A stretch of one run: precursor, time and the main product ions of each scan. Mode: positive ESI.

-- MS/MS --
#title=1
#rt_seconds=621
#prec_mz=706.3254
| Peak m/z | abundance |
| --- | --- |
| 689.1420 | 999 |
| 603.2805 | 318 |
| 690.2322 | 278 |
| 585.1245 | 258 |
| 498.9999 | 219 |
| 431.1940 | 214 |
| 670.8747 | 176 |
| 517.1190 | 151 |
| 326.9515 | 143 |
| 412.8307 | 134 |
| 345.2013 | 133 |
| 604.2879 | 76 |
| 240.9222 | 61 |
| 500.0100 | 60 |
| 672.1180 | 59 |
| 687.6251 | 48 |
| 498.3954 | 43 |
| 584.4474 | 42 |
| 412.0471 | 41 |
| 518.2708 | 37 |
| 155.1578 | 36 |
| 432.2254 | 35 |
| 413.9609 | 27 |
| 346.3242 | 22 |
| 321.3262 | 22 |
| 704.5875 | 22 |
| 328.0299 | 22 |
| 497.5292 | 22 |

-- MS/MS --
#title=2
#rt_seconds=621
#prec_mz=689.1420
| Peak m/z | abundance |
| --- | --- |
| 603.1090 | 999 |
| 584.9759 | 919 |
| 670.8633 | 642 |
| 498.9987 | 560 |
| 431.1993 | 531 |
| 326.8848 | 374 |
| 517.3411 | 344 |
| 412.9689 | 312 |
| 345.2222 | 274 |
| 498.3752 | 162 |
| 240.9861 | 115 |
| 326.0954 | 98 |
| 604.2779 | 93 |
| 672.1379 | 88 |
| 411.7237 | 82 |
| 586.0193 | 80 |
| 583.8442 | 65 |
| 155.1787 | 56 |
| 259.1392 | 50 |
| 497.2774 | 45 |
| 669.6960 | 34 |
| 328.1015 | 29 |
| 663.5974 | 26 |
| 484.5115 | 24 |
| 349.2617 | 24 |

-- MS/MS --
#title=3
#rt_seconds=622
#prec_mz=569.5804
| Peak m/z | abundance |
| --- | --- |
| 550.5312 | 999 |
| 551.5375 | 722 |
| 523.4949 | 513 |
| 549.5566 | 297 |
| 327.3528 | 288 |
| 567.4939 | 285 |
| 533.6070 | 283 |
| 552.5359 | 279 |
| 553.3714 | 266 |
| 522.4786 | 219 |
| 508.3443 | 195 |
| 524.4299 | 184 |
| 507.3639 | 176 |
| 499.3920 | 168 |
| 371.2852 | 167 |
| 197.2223 | 143 |
| 337.3320 | 142 |
| 511.3892 | 137 |
| 183.1378 | 129 |
| 525.7090 | 129 |
| 532.6620 | 124 |
| 510.5287 | 118 |
| 341.3688 | 115 |
| 531.3303 | 114 |
| 285.3152 | 113 |
| 283.3421 | 111 |
| 525.0377 | 110 |
| 375.0651 | 108 |

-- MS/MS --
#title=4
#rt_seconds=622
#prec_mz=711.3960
| Peak m/z | abundance |
| --- | --- |
| 711.3951 | 999 |
| 625.3033 | 443 |
| 453.3288 | 330 |
| 539.2915 | 300 |
| 367.3301 | 148 |
| 626.3617 | 100 |
| 709.4725 | 79 |
| 454.2805 | 75 |
| 540.3713 | 66 |
| 693.2148 | 38 |
| 368.4071 | 38 |
| 692.1818 | 36 |
| 691.2845 | 34 |
| 281.1019 | 28 |
| 277.2560 | 24 |
| 649.5025 | 22 |
| 627.3602 | 21 |
| 455.2391 | 20 |
| 541.3580 | 17 |
| 665.3112 | 16 |
| 673.4688 | 14 |
| 694.0598 | 14 |
| 195.0658 | 14 |
| 674.4680 | 12 |
| 501.9990 | 12 |
| 651.5192 | 11 |
| 694.8702 | 11 |
| 588.0379 | 10 |

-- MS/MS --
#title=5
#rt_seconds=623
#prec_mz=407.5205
| Peak m/z | abundance |
| --- | --- |
| 360.3701 | 999 |
| 405.2955 | 25 |

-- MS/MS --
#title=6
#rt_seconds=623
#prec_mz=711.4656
| Peak m/z | abundance |
| --- | --- |
| 625.3781 | 999 |
| 539.2814 | 759 |
| 453.3379 | 744 |
| 367.1971 | 384 |
| 626.4808 | 330 |
| 709.6179 | 165 |
| 692.2105 | 162 |
| 540.2793 | 146 |
| 281.1854 | 145 |
| 454.2278 | 117 |
| 693.3475 | 90 |
| 368.2170 | 83 |
| 627.4175 | 82 |
| 406.4099 | 62 |
| 694.6601 | 60 |
| 455.2772 | 59 |
| 665.0461 | 47 |
| 541.5089 | 38 |
| 277.2453 | 35 |
| 672.8506 | 30 |
| 666.1028 | 28 |
| 606.5093 | 25 |
| 282.3016 | 24 |
| 619.5504 | 24 |
| 691.2673 | 24 |
| 303.1912 | 22 |
| 651.6370 | 21 |
| 675.4791 | 21 |

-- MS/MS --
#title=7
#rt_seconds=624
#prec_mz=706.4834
| Peak m/z | abundance |
| --- | --- |
| 689.1380 | 999 |
| 690.1438 | 302 |
| 603.1990 | 294 |
| 498.9180 | 270 |
| 585.1038 | 204 |
| 431.2097 | 191 |
| 670.9833 | 190 |
| 412.7730 | 183 |
| 326.8882 | 169 |
| 517.0730 | 165 |
| 345.1225 | 135 |
| 604.3628 | 87 |
| 240.9917 | 70 |
| 584.4982 | 67 |
| 586.1582 | 56 |
| 500.0420 | 48 |
| 518.2405 | 47 |
| 155.1221 | 47 |
| 671.9797 | 45 |
| 432.2375 | 36 |
| 498.2752 | 28 |
| 328.0144 | 26 |
| 259.1622 | 24 |
| 704.4141 | 24 |
| 687.6771 | 20 |

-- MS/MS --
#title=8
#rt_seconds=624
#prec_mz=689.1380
| Peak m/z | abundance |
| --- | --- |
| 603.2200 | 999 |
| 584.8890 | 978 |
| 499.0140 | 747 |
| 671.1238 | 554 |
| 412.7302 | 540 |
| 431.2887 | 493 |
| 517.1475 | 460 |
| 345.0765 | 412 |
| 498.3216 | 249 |
| 327.0062 | 234 |
| 584.0966 | 186 |
| 240.8296 | 142 |
| 670.2699 | 104 |
| 518.2639 | 51 |
| 259.0743 | 50 |
| 604.1718 | 42 |
| 585.6061 | 38 |
| 432.1531 | 35 |
| 586.2687 | 34 |
| 499.9970 | 34 |
| 465.9800 | 29 |
| 580.6555 | 24 |
| 413.4625 | 22 |
| 325.9490 | 20 |

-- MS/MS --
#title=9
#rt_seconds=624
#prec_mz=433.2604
| Peak m/z | abundance |
| --- | --- |
| 388.4292 | 999 |
| 345.2450 | 844 |
| 415.3252 | 689 |
| 431.4208 | 478 |
| 326.8562 | 436 |
| 417.4710 | 414 |
| 240.9708 | 353 |
| 155.1160 | 327 |
| 413.1080 | 283 |
| 389.4752 | 238 |
| 414.3347 | 219 |
| 373.2748 | 215 |
| 397.2787 | 160 |
| 346.2025 | 150 |
| 375.1426 | 139 |
| 259.1536 | 126 |
| 416.3931 | 115 |
| 376.8112 | 106 |
| 363.2002 | 103 |
| 372.4138 | 99 |
| 217.0882 | 98 |
| 374.2183 | 97 |
| 401.3593 | 90 |
| 395.2831 | 89 |
| 387.3489 | 81 |
| 398.4128 | 78 |
| 327.8428 | 74 |
| 260.2180 | 53 |

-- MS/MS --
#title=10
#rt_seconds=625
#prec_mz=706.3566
| Peak m/z | abundance |
| --- | --- |
| 689.1960 | 999 |
| 603.1609 | 302 |
| 690.1956 | 281 |
| 498.9002 | 252 |
| 585.0652 | 247 |
| 670.9547 | 207 |
| 431.1713 | 205 |
| 326.8396 | 169 |
| 517.3040 | 158 |
| 412.9221 | 157 |
| 345.2104 | 132 |
| 604.2635 | 86 |
| 240.8757 | 70 |
| 584.4147 | 65 |
| 586.0732 | 62 |
| 499.9933 | 43 |
| 155.1106 | 36 |
| 687.3057 | 36 |
| 672.0366 | 35 |
| 498.1154 | 34 |
| 518.3161 | 32 |
| 327.8935 | 31 |
| 412.2135 | 28 |
| 432.3122 | 27 |
| 414.0049 | 24 |
| 704.4042 | 22 |
| 259.0759 | 21 |

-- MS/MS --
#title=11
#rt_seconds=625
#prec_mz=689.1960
| Peak m/z | abundance |
| --- | --- |
| 584.8770 | 999 |
| 603.1474 | 840 |
| 671.0384 | 710 |
| 498.9975 | 631 |
| 431.2251 | 554 |
| 517.2396 | 414 |
| 412.9315 | 397 |
| 327.0572 | 357 |
| 345.1992 | 284 |
| 498.2749 | 246 |
| 240.9277 | 168 |
| 412.0874 | 140 |
| 326.3534 | 76 |
| 586.1718 | 72 |
| 671.9009 | 66 |
| 670.2722 | 58 |
| 583.9926 | 53 |
| 604.1902 | 45 |
| 669.3821 | 43 |
| 499.8296 | 38 |
| 259.0593 | 36 |
| 518.2330 | 28 |

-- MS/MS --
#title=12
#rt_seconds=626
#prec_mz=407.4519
| Peak m/z | abundance |
| --- | --- |
| 360.3596 | 999 |
| 361.3622 | 254 |
| 362.4193 | 29 |

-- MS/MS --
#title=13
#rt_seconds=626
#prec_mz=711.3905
| Peak m/z | abundance |
| --- | --- |
| 625.3871 | 999 |
| 453.3606 | 937 |
| 539.3041 | 733 |
| 367.1711 | 492 |
| 626.4667 | 382 |
| 540.3660 | 208 |
| 692.2380 | 207 |
| 454.3934 | 138 |
| 368.3961 | 117 |
| 693.3787 | 98 |
| 281.1692 | 87 |
| 627.5023 | 78 |
| 455.3198 | 55 |
| 694.2486 | 46 |
| 541.3311 | 42 |
| 709.1711 | 42 |
| 649.6241 | 36 |
| 369.2909 | 31 |
| 665.0682 | 30 |
| 406.3793 | 30 |
| 277.2330 | 29 |
| 651.6238 | 27 |
| 695.4280 | 25 |
| 282.2443 | 25 |
| 327.0986 | 24 |
| 467.5071 | 24 |
| 587.9853 | 23 |
| 439.4978 | 23 |

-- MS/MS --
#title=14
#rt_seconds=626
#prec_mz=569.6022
| Peak m/z | abundance |
| --- | --- |
| 550.6076 | 999 |
| 551.5209 | 714 |
| 567.3870 | 697 |
| 549.6936 | 690 |
| 552.4598 | 632 |
| 524.7842 | 370 |
| 340.9275 | 353 |
| 523.4931 | 339 |
| 371.3247 | 307 |
| 509.5597 | 301 |
| 533.4675 | 298 |
| 283.3471 | 269 |
| 327.3752 | 262 |
| 515.3355 | 257 |
| 553.3263 | 245 |
| 385.4159 | 241 |
| 522.5814 | 232 |
| 311.0987 | 225 |
| 507.3378 | 225 |
| 548.9120 | 193 |
| 508.3457 | 167 |
| 499.5384 | 159 |
| 299.2455 | 158 |
| 372.2246 | 148 |
| 535.6271 | 128 |
| 297.1967 | 123 |
| 477.0596 | 123 |
| 422.2871 | 110 |

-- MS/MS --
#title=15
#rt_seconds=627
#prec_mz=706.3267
| Peak m/z | abundance |
| --- | --- |
| 689.1020 | 999 |
| 603.2248 | 293 |
| 690.1568 | 289 |
| 584.9136 | 243 |
| 498.9852 | 234 |
| 431.1745 | 189 |
| 671.0929 | 170 |
| 412.8643 | 165 |
| 327.0679 | 153 |
| 517.1429 | 150 |
| 345.1084 | 144 |
| 604.1927 | 105 |
| 585.9982 | 68 |
| 240.9480 | 68 |
| 672.2264 | 50 |
| 499.9477 | 48 |
| 155.1808 | 38 |
| 432.1816 | 37 |
| 498.3145 | 35 |
| 518.3029 | 32 |
| 412.0328 | 32 |
| 326.3361 | 31 |
| 584.0942 | 30 |
| 346.1331 | 30 |
| 259.0399 | 27 |
| 686.8701 | 23 |
| 704.4666 | 21 |

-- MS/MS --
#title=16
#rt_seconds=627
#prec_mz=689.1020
| Peak m/z | abundance |
| --- | --- |
| 603.2595 | 999 |
| 584.9527 | 765 |
| 498.8992 | 649 |
| 671.0428 | 452 |
| 431.1794 | 430 |
| 517.2823 | 317 |
| 412.8307 | 283 |
| 345.1768 | 272 |
| 327.0204 | 258 |
| 240.8978 | 204 |
| 584.2137 | 127 |
| 259.1199 | 71 |
| 412.0169 | 55 |
| 497.7377 | 54 |
| 326.1768 | 37 |
| 672.2303 | 32 |
| 518.2949 | 32 |
| 604.3284 | 32 |
| 669.3982 | 27 |
| 586.0345 | 26 |
| 432.1557 | 26 |
| 686.6697 | 20 |

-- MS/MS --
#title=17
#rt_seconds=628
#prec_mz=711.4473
| Peak m/z | abundance |
| --- | --- |
| 625.4120 | 999 |
| 539.2988 | 749 |
| 453.2075 | 655 |
| 367.2031 | 342 |
| 626.3156 | 281 |
| 540.4261 | 219 |
| 454.2419 | 166 |
| 692.1674 | 129 |
| 281.0679 | 117 |
| 709.6802 | 107 |
| 693.4472 | 80 |
| 368.3558 | 74 |
| 627.2597 | 59 |
| 455.5415 | 40 |
| 541.4417 | 38 |
| 606.3510 | 36 |
| 694.3757 | 33 |
| 660.5613 | 32 |
| 414.9275 | 26 |
| 605.4486 | 24 |
| 195.2180 | 24 |
| 691.1362 | 21 |
| 381.4223 | 21 |
| 674.1703 | 20 |
| 588.0184 | 20 |
| 434.2283 | 20 |
| 607.5482 | 20 |

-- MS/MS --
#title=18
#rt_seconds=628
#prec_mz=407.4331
| Peak m/z | abundance |
| --- | --- |
| 360.3303 | 999 |
| 361.3575 | 281 |
| 362.4342 | 38 |
| 239.2835 | 35 |
| 405.2928 | 24 |

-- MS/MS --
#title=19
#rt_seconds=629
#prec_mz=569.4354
| Peak m/z | abundance |
| --- | --- |
| 551.4335 | 999 |
| 567.4212 | 979 |
| 523.5624 | 897 |
| 550.5995 | 735 |
| 522.5012 | 553 |
| 549.5494 | 548 |
| 553.3457 | 495 |
| 552.6035 | 479 |
| 327.3127 | 416 |
| 534.2797 | 339 |
| 533.3605 | 316 |
| 532.5920 | 286 |
| 509.4008 | 243 |
| 263.2202 | 223 |
| 355.1782 | 221 |
| 283.0925 | 217 |
| 340.2729 | 213 |
| 406.6518 | 183 |
| 433.5308 | 171 |
| 515.3304 | 164 |
| 491.5266 | 162 |
| 507.2914 | 148 |
| 341.0829 | 146 |
| 322.2074 | 143 |
| 524.4550 | 135 |
| 290.7394 | 135 |
| 510.2929 | 135 |
| 245.2882 | 134 |

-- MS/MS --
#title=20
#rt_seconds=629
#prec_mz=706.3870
| Peak m/z | abundance |
| --- | --- |
| 689.1295 | 999 |
| 603.2204 | 332 |
| 690.2505 | 313 |
| 498.9079 | 288 |
| 584.9854 | 278 |
| 431.1577 | 222 |
| 671.0320 | 175 |
| 412.7457 | 170 |
| 517.1773 | 162 |
| 345.2031 | 143 |
| 326.9904 | 137 |
| 604.3303 | 75 |
| 240.8315 | 71 |
| 586.0746 | 57 |
| 518.3405 | 49 |
| 672.1298 | 49 |
| 584.1652 | 44 |
| 155.1984 | 43 |
| 432.2557 | 42 |
| 500.0052 | 40 |
| 328.0128 | 28 |
| 326.2938 | 28 |
| 413.8937 | 27 |
| 687.6508 | 25 |
| 259.1523 | 22 |
| 346.2279 | 22 |

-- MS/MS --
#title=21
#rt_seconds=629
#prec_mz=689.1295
| Peak m/z | abundance |
| --- | --- |
| 603.1961 | 999 |
| 584.9613 | 806 |
| 498.7343 | 688 |
| 670.9007 | 506 |
| 431.2417 | 464 |
| 326.8934 | 401 |
| 517.1448 | 369 |
| 412.9177 | 322 |
| 345.2636 | 233 |
| 240.9141 | 148 |
| 259.1714 | 64 |
| 604.2733 | 63 |
| 155.1357 | 62 |
| 411.8897 | 50 |
| 583.4666 | 44 |
| 586.0560 | 42 |
| 499.9230 | 41 |
| 497.2373 | 36 |
| 671.8347 | 34 |
| 669.7672 | 20 |

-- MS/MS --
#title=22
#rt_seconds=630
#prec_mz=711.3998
| Peak m/z | abundance |
| --- | --- |
| 625.3903 | 999 |
| 539.2883 | 883 |
| 453.3075 | 837 |
| 367.1713 | 377 |
| 626.3594 | 307 |
| 692.1133 | 218 |
| 540.2319 | 202 |
| 454.3029 | 159 |
| 709.5884 | 133 |
| 368.1769 | 116 |
| 694.7981 | 93 |
| 693.6382 | 88 |
| 281.1884 | 70 |
| 277.1802 | 52 |
| 455.3395 | 50 |
| 692.9572 | 47 |
| 627.3685 | 46 |
| 673.8672 | 33 |
| 588.1416 | 30 |
| 439.4775 | 30 |
| 605.1684 | 30 |
| 573.1855 | 30 |
| 541.3276 | 30 |
| 606.2263 | 29 |
| 406.4394 | 27 |
| 195.1010 | 25 |
| 407.4239 | 25 |
| 675.5626 | 23 |

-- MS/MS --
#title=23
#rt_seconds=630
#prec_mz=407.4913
| Peak m/z | abundance |
| --- | --- |
| 360.3858 | 999 |
| 361.4583 | 225 |
| 362.4530 | 32 |

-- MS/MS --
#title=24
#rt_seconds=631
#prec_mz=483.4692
| Peak m/z | abundance |
| --- | --- |
| 465.3481 | 999 |
| 466.4740 | 323 |
| 483.4647 | 246 |
| 337.3037 | 136 |
| 283.2395 | 133 |
| 423.2392 | 109 |
| 467.5163 | 102 |
| 338.2555 | 59 |
| 421.3152 | 41 |
| 463.3068 | 40 |
| 315.2105 | 30 |
| 424.2955 | 30 |
| 481.3578 | 27 |
| 422.3421 | 25 |
| 339.2983 | 22 |

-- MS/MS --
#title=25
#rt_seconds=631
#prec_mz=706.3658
| Peak m/z | abundance |
| --- | --- |
| 689.1704 | 999 |
| 603.2310 | 311 |
| 690.2162 | 288 |
| 498.9203 | 269 |
| 584.9844 | 241 |
| 431.1393 | 203 |
| 326.9236 | 182 |
| 412.8342 | 164 |
| 517.2709 | 154 |
| 671.2758 | 132 |
| 345.1849 | 127 |
| 604.2817 | 95 |
| 240.9145 | 67 |
| 670.6689 | 58 |
| 586.0650 | 57 |
| 672.1607 | 49 |
| 432.2221 | 45 |
| 500.0456 | 43 |
| 155.0884 | 39 |
| 584.2117 | 38 |
| 518.4069 | 31 |
| 328.0208 | 24 |
| 497.7548 | 24 |
| 686.9103 | 22 |

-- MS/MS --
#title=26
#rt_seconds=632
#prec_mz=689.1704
| Peak m/z | abundance |
| --- | --- |
| 603.1866 | 999 |
| 584.8602 | 974 |
| 498.8893 | 694 |
| 671.0093 | 567 |
| 517.0877 | 486 |
| 431.3224 | 446 |
| 345.1217 | 343 |
| 412.8612 | 297 |
| 327.0176 | 294 |
| 670.3633 | 158 |
| 412.1476 | 141 |
| 326.3206 | 125 |
| 604.2462 | 102 |
| 498.1347 | 101 |
| 241.0948 | 81 |
| 500.0382 | 61 |
| 586.0695 | 60 |
| 583.8298 | 59 |
| 155.1012 | 56 |
| 259.1819 | 55 |
| 672.0670 | 49 |
| 432.3983 | 42 |
| 518.2492 | 35 |
| 413.7892 | 33 |

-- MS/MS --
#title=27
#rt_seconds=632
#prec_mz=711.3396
| Peak m/z | abundance |
| --- | --- |
| 625.4026 | 999 |
| 453.2830 | 755 |
| 539.2860 | 713 |
| 367.1770 | 348 |
| 626.4036 | 217 |
| 540.3901 | 165 |
| 454.3372 | 114 |
| 692.0861 | 108 |
| 368.2838 | 92 |
| 709.1251 | 69 |
| 281.1856 | 67 |
| 627.4589 | 62 |
| 709.7691 | 62 |
| 694.3859 | 54 |
| 455.5166 | 28 |
| 693.2731 | 27 |
| 587.7488 | 25 |
| 195.1876 | 25 |
| 541.3683 | 23 |
| 439.4325 | 22 |
| 673.7696 | 20 |

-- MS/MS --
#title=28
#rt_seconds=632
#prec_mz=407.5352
| Peak m/z | abundance |
| --- | --- |
| 360.4005 | 999 |
| 361.4044 | 253 |
| 362.4048 | 38 |

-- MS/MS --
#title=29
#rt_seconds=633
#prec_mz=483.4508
| Peak m/z | abundance |
| --- | --- |
| 465.2780 | 999 |
| 466.3683 | 251 |
| 337.2028 | 242 |
| 423.3143 | 179 |
| 283.1915 | 101 |
| 467.5161 | 87 |
| 463.4373 | 72 |
| 421.3296 | 71 |
| 481.4858 | 59 |
| 424.2477 | 54 |
| 338.2377 | 51 |
| 427.1444 | 26 |
| 447.4673 | 23 |
| 195.0631 | 22 |
| 267.3100 | 22 |

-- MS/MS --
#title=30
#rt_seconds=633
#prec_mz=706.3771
| Peak m/z | abundance |
| --- | --- |
| 689.2482 | 999 |
| 603.1392 | 304 |
| 690.2552 | 287 |
| 585.0284 | 256 |
| 498.8184 | 237 |
| 431.1588 | 195 |
| 517.2196 | 159 |
| 412.9234 | 149 |
| 671.0367 | 145 |
| 327.0796 | 132 |
| 345.2057 | 131 |
| 604.2187 | 110 |
| 240.9589 | 78 |
| 500.0409 | 60 |
| 586.0456 | 53 |
| 671.9148 | 50 |
| 518.2618 | 42 |
| 326.3474 | 42 |
| 155.1601 | 38 |
| 432.1151 | 37 |
| 670.2313 | 34 |
| 414.0350 | 29 |
| 346.2458 | 27 |
| 328.0752 | 24 |
| 412.0616 | 24 |
| 259.0606 | 20 |

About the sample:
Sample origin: Halococcoides cellulosivorans
Acquired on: LTQ XL
Preparation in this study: Freeze-dried biomass extracted by modified Bligh-Dyer, redissolved in hexane:isopropanol:water, analysed by normal-phase HPLC-ion trap MS (LTQ XL).
This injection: setting: hypersaline lake isolate; material: archaeal biomass lipid extract
Title: Lipidome of archaea From Hypersaline Lakes2
Tags: amylolytic natronoarchaea, sulfur-respiring haloarchaea, hypersaline lakes, lipids, archaea
MassIVE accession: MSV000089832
